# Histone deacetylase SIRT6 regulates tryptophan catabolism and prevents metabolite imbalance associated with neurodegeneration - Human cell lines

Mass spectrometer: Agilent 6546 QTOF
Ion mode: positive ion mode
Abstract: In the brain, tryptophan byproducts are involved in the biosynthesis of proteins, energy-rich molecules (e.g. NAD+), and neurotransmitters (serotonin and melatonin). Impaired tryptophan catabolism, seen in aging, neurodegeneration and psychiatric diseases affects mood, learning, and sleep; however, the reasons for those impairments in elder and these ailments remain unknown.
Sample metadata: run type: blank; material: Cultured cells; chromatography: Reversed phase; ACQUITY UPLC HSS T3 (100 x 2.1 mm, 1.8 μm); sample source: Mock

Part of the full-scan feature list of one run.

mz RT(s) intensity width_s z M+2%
451.214 454 2.3e4 6 - -
149.023 454 1.8e4 6 - -
283.174 454 1.8e4 6 - -
303.120 454 1.7e4 5 - -
211.144 454 1.7e4 8 - -
696.399 454 1.6e4 10 1 -
265.164 454 1.5e4 5 - -
251.136 454 1.4e4 6 - -
164.120 455 3.6e4 5 - -
303.141 455 1.4e4 9 - -
296.149 455 1.3e4 5 - -
208.133 455 9.3e3 5 - -
249.117 457 5.6e4 5 2 -
504.336 457 4.2e4 5 - -
549.248 457 2.7e4 5 - -
257.102 457 1.6e4 8 - -
543.231 457 1.5e4 5 - -
209.164 459 6.3e4 5 - -
745.381 459 4.0e4 10 1 13
396.296 459 2.5e4 5 - -
202.179 459 1.9e4 4 - -
180.138 459 1.6e4 5 - -
189.148 459 1.1e4 31 - -
991.742 459 1.1e4 18 - -
933.350 459 1.0e4 16 1 -
199.144 460 2.7e4 5 - -
740.426 460 2.5e4 10 1 -
384.185 460 1.8e4 8 2 -
255.156 460 1.7e4 5 - -
381.707 460 1.4e4 8 2 -
991.617 460 1.0e4 18 1 -
211.130 460 9.8e3 36 - -
333.188 462 4.7e4 9 1 -
363.198 462 4.5e4 5 - -
111.117 462 4.3e4 8 - -
328.232 462 3.6e4 9 1 -
543.300 462 2.4e4 6 - -
341.216 462 2.0e4 5 - -
320.217 462 1.9e4 5 - -
311.206 462 1.7e4 9 - -
129.127 462 1.5e4 5 - -
991.681 462 9.9e3 15 - -
991.869 462 9.3e3 16 - -
490.285 463 2.7e4 6 1 -
495.240 463 2.1e4 6 - -
271.130 464 4.9e4 5 2 -
548.363 464 3.8e4 5 - -
593.274 464 2.4e4 5 - -
274.139 464 1.3e4 5 - -
279.116 464 1.3e4 5 - -
587.257 464 1.2e4 5 - -
933.463 464 9.0e3 13 - -
789.407 465 5.1e4 10 1 14
403.721 465 4.5e4 9 2 -
406.198 465 3.5e4 10 2 -
784.451 465 2.7e4 10 1 -
276.180 465 2.0e4 5 - -
401.243 465 1.9e4 9 2 -
392.729 465 1.0e4 9 2 -
229.105 465 1.0e4 6 - -
933.286 465 9.2e3 15 - -
368.203 465 9.2e3 11 - -
327.238 467 3.7e4 5 - -
372.222 467 2.2e4 6 - -
150.127 467 1.8e4 8 - -
377.177 467 1.5e4 6 - -
395.208 467 1.1e4 9 2 -
587.326 468 3.0e4 5 - -
316.148 468 2.8e4 5 - -
115.075 468 1.9e4 5 - -
305.157 468 1.5e4 6 - -
625.282 468 1.1e4 5 - -
833.433 469 5.8e4 10 1 13
423.256 469 4.9e4 10 2 -
828.478 469 3.0e4 10 1 -
304.211 469 2.3e4 5 - -
414.742 469 1.5e4 10 2 -
417.220 469 1.4e4 9 2 -
390.216 469 1.4e4 10 2 -
428.211 470 5.6e4 10 2 -
293.143 470 4.2e4 5 - -
293.673 470 3.5e4 5 - -
282.682 470 2.2e4 5 - -
534.311 470 2.2e4 6 1 -
539.266 470 1.6e4 6 - -
239.136 470 1.6e4 5 - -
406.229 470 1.5e4 8 2 -
301.127 470 1.5e4 5 - -
149.117 470 1.3e4 9 - -
291.195 470 1.2e4 5 - -
347.167 470 1.0e4 8 - -
436.198 470 9.4e3 8 - -
385.242 472 4.4e4 5 - -
215.138 472 3.2e4 5 - -
475.324 472 2.6e4 5 - -
255.131 472 1.1e4 6 - -
293.157 472 1.0e4 5 - -
201.138 473 3.0e4 5 - -
631.352 473 2.3e4 5 - -
439.233 473 1.8e4 10 2 -
